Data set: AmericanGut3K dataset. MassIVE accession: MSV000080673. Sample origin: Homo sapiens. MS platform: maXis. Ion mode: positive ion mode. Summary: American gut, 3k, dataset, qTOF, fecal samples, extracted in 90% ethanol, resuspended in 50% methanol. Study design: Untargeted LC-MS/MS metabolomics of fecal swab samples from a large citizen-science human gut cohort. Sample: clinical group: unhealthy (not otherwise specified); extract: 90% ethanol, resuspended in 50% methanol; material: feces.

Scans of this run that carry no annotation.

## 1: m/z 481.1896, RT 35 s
# big peaks (over 25%)
481.1944
# mid-size peaks (5 to 25%)
128.0686 / 141.1133 / 162.0511 / 178.0637 / 189.0671 / 207.9711 / 211.0805 / 217.0101 / 219.1244 / 229.0095 / 230.0137 / 246.0520 / 256.0063 / 257.0861 / 259.0736 / 259.1182 / 278.1110 / 293.0746 / 319.1001 / 335.0895 / 387.1621 / 394.0639 / 423.5193 / 428.4995 / 442.3657 / 463.1933 / 470.2101

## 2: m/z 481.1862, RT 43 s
# big peaks (over 25%)
481.1885
# mid-size peaks (5 to 25%)
166.0850 / 397.1407 / 463.1972
# small peaks (up to 5%)
144.0658 / 145.0622 / 159.0685 / 162.8065 / 175.0951 / 176.0161 / 202.0508 / 205.0933 / 208.0789 / 269.1185 / 275.0313 / 301.1277 / 306.7131 / 309.0724 / 322.1550 / 332.8105 / 337.2089 / 345.0349 / 358.0391 / 385.0785 / 406.4893 / 409.0673 / 435.0224 / 478.1473

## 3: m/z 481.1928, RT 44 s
# big peaks (over 25%)
481.1862
# mid-size peaks (5 to 25%)
166.0910 / 279.1261 / 295.1328 / 380.0977 / 463.1757
# small peaks (up to 5%)
120.0809 / 127.0474 / 150.0589 / 157.0721 / 174.9012 / 175.0994 / 191.0348 / 193.9694 / 209.0878 / 217.1546 / 261.0771 / 263.2018 / 269.1103 / 296.0772 / 318.0957 / 334.0036 / 361.1615 / 397.7332 / 398.8321 / 416.0653 / 437.1182 / 451.7402

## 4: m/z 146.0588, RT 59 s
# big peaks (over 25%)
146.0598
# mid-size peaks (5 to 25%)
128.0480
# small peaks (up to 5%)
99.0454 / 102.0369 / 118.0561 / 118.0877 / 124.0161

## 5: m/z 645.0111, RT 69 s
# big peaks (over 25%)
193.0967 / 211.0714 / 225.9958 / 306.9659 / 371.0171 / 373.0442 / 374.0224 / 387.8700 / 405.0820 / 426.9553 / 444.9765 / 445.9857 / 473.9465 / 497.7250 / 540.8521 / 543.3978 / 545.4413 / 557.0980 / 571.0259 / 602.0263 / 616.8915 / 633.1377 / 643.2276 / 643.3170 / 645.0122

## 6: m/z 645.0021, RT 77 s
# big peaks (over 25%)
274.0945 / 351.9353 / 358.9113 / 374.0534 / 424.9667 / 427.9680 / 432.9469 / 463.8777 / 482.0893 / 502.3217 / 508.0988 / 517.0876 / 519.0711 / 552.5301 / 594.8086 / 602.0187 / 645.0087
# mid-size peaks (5 to 25%)
310.0614 / 324.7305 / 403.1093 / 409.0159 / 427.0040 / 546.3901 / 551.6336 / 561.4140 / 582.2234 / 622.0383 / 641.0070

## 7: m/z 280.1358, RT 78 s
# big peaks (over 25%)
116.0678 / 136.0751 / 280.1356
# mid-size peaks (5 to 25%)
103.9571 / 114.0875 / 119.0507 / 121.0799 / 144.9601 / 147.0462 / 151.1490 / 170.9347 / 190.9582 / 193.9800 / 211.0023 / 212.9437 / 215.1409 / 218.1164 / 220.0928 / 231.1423 / 239.0863 / 258.0231 / 261.1637 / 262.1050 / 273.8822

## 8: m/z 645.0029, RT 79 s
# big peaks (over 25%)
155.0684 / 171.0930 / 217.0957 / 239.1160 / 250.9355 / 257.9745 / 259.0413 / 377.1088 / 387.8570 / 390.1664 / 447.0956 / 472.9666 / 481.0881 / 493.9875 / 495.0388 / 500.1458 / 519.8909 / 551.4594 / 563.9825 / 612.1378

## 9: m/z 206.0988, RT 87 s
# big peaks (over 25%)
146.0591 / 188.0702
# mid-size peaks (5 to 25%)
117.0574 / 118.0644 / 132.0792 / 144.0789 / 147.0669 / 159.0893 / 170.0632
# small peaks (up to 5%)
146.0900 / 189.0724

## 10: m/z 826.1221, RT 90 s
# big peaks (over 25%)
622.0294 / 623.0425
# mid-size peaks (5 to 25%)
188.0720 / 190.0792 / 205.0960 / 208.1142 / 250.9108 / 415.9749 / 427.9113 / 436.9285 / 475.9931 / 530.5765 / 532.0196 / 539.0319 / 551.3958 / 563.4686 / 611.0796 / 650.5918 / 675.9173 / 753.8672
# small peaks (up to 5%)
146.0567 / 201.0193 / 245.9339 / 285.9575 / 431.1177 / 455.9996 / 488.5217 / 650.0605

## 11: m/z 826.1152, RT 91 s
# big peaks (over 25%)
205.0992 / 622.0259 / 623.0302
# mid-size peaks (5 to 25%)
170.0589 / 188.0701 / 203.0220 / 206.1055 / 222.9721 / 232.9192 / 245.9331 / 262.0410 / 265.0200 / 268.8223 / 268.9225 / 289.9378 / 301.9606 / 333.9465 / 403.9753 / 447.9540 / 475.9515 / 492.1897 / 512.9725 / 540.0192 / 564.9706 / 643.9572 / 644.0044 / 705.9882 / 728.8903

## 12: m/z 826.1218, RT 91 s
# big peaks (over 25%)
622.0270
# mid-size peaks (5 to 25%)
188.0706 / 202.1074 / 205.0953 / 245.9456 / 254.9244 / 331.0365 / 413.9759 / 568.6279 / 572.9800 / 623.0396 / 653.4710 / 678.4813 / 713.1331 / 728.5093
# small peaks (up to 5%)
146.0587 / 445.0510

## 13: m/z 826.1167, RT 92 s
# big peaks (over 25%)
205.0939 / 622.0248
# mid-size peaks (5 to 25%)
188.0697 / 287.9495 / 477.9900 / 623.0458
# small peaks (up to 5%)
292.9234 / 331.9761 / 372.3696 / 415.9658 / 473.6578 / 650.4178 / 677.2324 / 682.0556 / 685.0447 / 697.1772

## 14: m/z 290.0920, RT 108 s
# big peaks (over 25%)
84.0447 / 159.0768 / 163.0882 / 171.1143 / 187.0306 / 189.1242 / 189.1477 / 198.1031 / 199.0910 / 217.0997 / 226.1297 / 227.2002 / 228.1719 / 231.0716 / 238.1175 / 239.0813 / 240.0417 / 255.1582 / 290.0955

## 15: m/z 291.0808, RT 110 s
# big peaks (over 25%)
289.0874
# mid-size peaks (5 to 25%)
114.0618 / 116.0707 / 136.9277 / 177.0396 / 189.1225 / 205.0966 / 231.0855 / 275.1140 / 276.1393
# small peaks (up to 5%)
107.0460 / 116.0024 / 128.9058 / 151.0299 / 159.9872 / 171.0858 / 174.0227 / 195.0567 / 215.9623 / 265.0154 / 274.9680

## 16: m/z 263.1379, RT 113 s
# big peaks (over 25%)
261.1295 / 263.1367
# mid-size peaks (5 to 25%)
86.0955 / 129.0668 / 132.0433 / 137.0588 / 182.1143 / 186.9920 / 209.1192 / 229.0124 / 245.0878 / 261.1007
# small peaks (up to 5%)
84.0447 / 139.0510 / 159.0058 / 159.0815 / 161.1824 / 170.0542 / 210.0473 / 220.1172 / 246.0736 / 246.9619 / 260.7712

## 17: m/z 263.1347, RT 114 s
# big peaks (over 25%)
261.1308
# mid-size peaks (5 to 25%)
86.0585 / 86.0950 / 129.0332 / 159.0902 / 168.1011 / 176.0048 / 195.9734 / 200.0650 / 241.0158 / 245.0961 / 263.1335
# small peaks (up to 5%)
113.0626 / 151.0555 / 163.0871 / 170.0598 / 209.0168 / 211.0525 / 218.0793 / 247.1160

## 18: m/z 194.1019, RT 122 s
# big peaks (over 25%)
194.1052
# mid-size peaks (5 to 25%)
135.0436 / 149.1326 / 151.0569 / 151.9513 / 157.0335 / 165.0303 / 167.0975 / 171.0340 / 178.0644
# small peaks (up to 5%)
129.9462 / 138.1031 / 150.0523 / 161.1306 / 166.1082 / 179.0773

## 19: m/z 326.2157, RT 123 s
# big peaks (over 25%)
326.2148
# mid-size peaks (5 to 25%)
88.0738 / 145.0838 / 165.1001 / 167.0685 / 184.0872 / 191.9703 / 212.0820 / 249.0712 / 251.9991 / 262.0991 / 267.0587 / 316.1599
# small peaks (up to 5%)
103.0385 / 114.0894 / 120.0843 / 124.0737 / 137.0422 / 137.0765 / 163.0206 / 190.0534 / 192.1428 / 196.0323 / 197.1537 / 211.1381 / 221.1146 / 262.0357 / 320.9792

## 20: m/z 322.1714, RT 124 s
# big peaks (over 25%)
136.0750 / 164.0686 / 182.0811
# mid-size peaks (5 to 25%)
100.0734 / 124.0744 / 132.0820 / 165.0698 / 201.0680 / 208.0098 / 220.1071 / 226.9028 / 246.1815 / 264.1641 / 273.0236 / 320.1566
# small peaks (up to 5%)
110.0723 / 116.0714 / 136.9397 / 204.0796 / 204.1042 / 209.0837 / 213.1059 / 227.0886 / 235.0925 / 238.1252 / 278.1412 / 306.1202

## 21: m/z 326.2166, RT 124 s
# big peaks (over 25%)
326.2178
# mid-size peaks (5 to 25%)
89.0598 / 104.0215 / 125.0542 / 149.0935 / 155.9776 / 160.0617 / 174.0803 / 184.1030 / 186.0557 / 187.0681 / 203.0939 / 212.0750 / 213.1165 / 214.0682 / 220.1226 / 233.0312 / 250.0884 / 264.7048 / 278.0319 / 279.0333 / 308.0240 / 324.1521
# small peaks (up to 5%)
126.0646 / 133.0825 / 164.0714 / 167.0689 / 292.1203

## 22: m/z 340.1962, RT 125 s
# big peaks (over 25%)
340.1953
# mid-size peaks (5 to 25%)
120.0806 / 125.0739 / 139.0211 / 145.0973 / 149.0597 / 176.0758 / 178.0860 / 181.0666 / 181.1206 / 190.0968 / 191.0800 / 195.0768 / 196.1137 / 217.0712 / 248.0483 / 251.1392 / 267.0913 / 267.1546 / 274.1444 / 285.1800 / 287.1230 / 296.2038 / 303.2125 / 317.0898 / 324.0794 / 325.0713 / 326.1792

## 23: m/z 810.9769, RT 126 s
# big peaks (over 25%)
138.0530 / 170.0795 / 188.0922 / 218.0690 / 608.2295
# mid-size peaks (5 to 25%)
126.0537 / 128.0687 / 146.0882 / 155.8725 / 168.0649 / 204.0270 / 204.0774 / 322.0783 / 386.1286 / 387.1429 / 403.1214 / 405.1514 / 421.1541 / 423.1575 / 466.5521 / 516.1258 / 591.6192 / 598.6160 / 609.2358 / 710.2640 / 743.6389 / 789.2668 / 809.2876

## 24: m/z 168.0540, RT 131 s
# big peaks (over 25%)
168.0535
# mid-size peaks (5 to 25%)
84.9600 / 117.0379 / 124.0924 / 126.0082 / 135.0475 / 148.0573
# small peaks (up to 5%)
85.0522 / 102.9676 / 107.0886 / 125.0620 / 139.0531 / 140.9499 / 149.8971 / 151.0115 / 162.0081 / 163.0235

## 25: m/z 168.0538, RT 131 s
# big peaks (over 25%)
168.0547
# mid-size peaks (5 to 25%)
84.9614 / 109.0633 / 126.0447 / 134.0310 / 146.0315 / 147.0383 / 148.0567 / 155.0431
# small peaks (up to 5%)
115.0106 / 125.9976 / 134.9553 / 135.0824 / 146.9744 / 162.0083

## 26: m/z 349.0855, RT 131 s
# big peaks (over 25%)
349.0820
# mid-size peaks (5 to 25%)
85.0005 / 108.0464 / 130.0518 / 145.0147 / 149.1314 / 154.0878 / 158.0594 / 169.1217 / 171.1124 / 182.0706 / 203.0575 / 203.1235 / 221.0713 / 247.0828 / 251.0745 / 254.1302 / 259.0371 / 260.0492 / 263.0544 / 265.0956 / 271.1349 / 284.0951 / 291.0758 / 294.1151 / 301.0728 / 309.0921 / 347.1732

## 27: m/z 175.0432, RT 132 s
# big peaks (over 25%)
155.0468 / 175.0445
# mid-size peaks (5 to 25%)
86.9751 / 87.0235 / 94.0270 / 100.9944 / 104.0107 / 104.0310 / 113.0351 / 114.9695 / 117.0072 / 117.0537 / 122.0385 / 126.0395 / 132.9786 / 133.0189 / 133.0344 / 133.9273 / 135.0456 / 136.0739 / 142.0354 / 146.0395 / 156.0303

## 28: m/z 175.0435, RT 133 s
# big peaks (over 25%)
175.0431
# mid-size peaks (5 to 25%)
114.9698 / 120.0248 / 126.0437 / 127.0896 / 129.1009 / 132.0417 / 133.0329 / 146.0432 / 151.9250 / 155.0402 / 172.8400
# small peaks (up to 5%)
135.0547

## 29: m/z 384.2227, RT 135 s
# big peaks (over 25%)
384.2209
# mid-size peaks (5 to 25%)
169.0511 / 187.1086 / 217.1155 / 218.0671 / 237.1347 / 238.1644 / 253.0377 / 265.0718 / 287.0246 / 297.1599 / 301.0910 / 302.1046 / 310.1762 / 325.2130 / 338.0951 / 351.1346 / 365.6674 / 381.0514
# small peaks (up to 5%)
140.0319 / 161.0845 / 161.1115 / 229.9863 / 269.0354 / 286.1356 / 320.1554 / 339.1581 / 366.6965

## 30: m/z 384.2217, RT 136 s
# big peaks (over 25%)
384.2200
# mid-size peaks (5 to 25%)
105.0697 / 129.0921 / 130.0863 / 135.0786 / 136.0740 / 137.0944 / 159.0791 / 165.0517 / 169.0973 / 173.1282 / 182.0848 / 226.1429 / 229.0722 / 233.1270 / 264.1121 / 269.0729 / 269.1117 / 276.1133 / 297.1582 / 341.2213 / 346.6924 / 352.0600 / 356.1839 / 363.0393 / 365.1647 / 381.0355 / 382.2490
